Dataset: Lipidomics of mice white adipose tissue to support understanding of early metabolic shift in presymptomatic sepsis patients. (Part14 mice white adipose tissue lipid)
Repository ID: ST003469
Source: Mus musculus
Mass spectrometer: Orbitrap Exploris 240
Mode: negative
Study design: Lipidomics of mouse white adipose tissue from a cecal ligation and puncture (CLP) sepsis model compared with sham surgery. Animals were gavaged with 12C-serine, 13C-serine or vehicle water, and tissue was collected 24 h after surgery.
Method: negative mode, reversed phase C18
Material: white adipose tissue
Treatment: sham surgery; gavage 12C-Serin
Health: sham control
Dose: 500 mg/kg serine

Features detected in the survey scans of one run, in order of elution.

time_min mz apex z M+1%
7.93 600.244 5.5e5 - -
7.93 743.139 4.2e5 1 68
7.93 947.181 3.7e5 1 78
7.93 869.165 2.6e5 1 82
7.93 896.563 1.6e5 1 61
7.93 893.156 1.4e5 1 84
7.93 950.181 1.4e5 1 50
7.93 1028.049 1.4e5 1 100
7.93 1009.139 1.2e5 - -
7.93 903.154 9.5e4 1 86
7.93 879.194 9.4e4 1 86
7.93 1010.130 9.1e4 1 92
7.93 897.190 8.7e4 1 83
7.93 959.057 8.5e4 - -
7.93 521.083 8.5e4 1 40
7.93 803.105 7.7e4 1 63
7.94 594.209 1.7e5 1 33
7.94 935.105 7.8e4 - -
7.95 590.215 5.5e5 1 32
7.95 602.241 3.5e5 1 36
7.95 924.075 2.1e5 1 63
7.95 933.106 1.5e5 - -
7.95 960.057 1.3e5 1 59
7.95 241.946 8.4e4 - -
7.97 221.842 4.7e5 - -
7.97 601.247 2.1e5 - -
7.98 257.819 1.7e5 - -
7.98 958.533 8.0e4 - -
7.98 416.074 7.9e4 - -
7.99 616.224 9.1e4 - -
8.04 970.100 9.2e4 - -
8.06 1086.128 1.5e5 - -
8.06 1076.103 1.3e5 - -
8.06 623.980 7.9e4 - -
8.06 424.911 7.9e4 - -
8.07 1054.095 2.8e5 - -
8.07 714.507 1.4e5 - -
8.07 1112.105 1.3e5 - -
8.09 1019.221 5.6e5 1 88
8.09 1092.104 4.8e5 - -
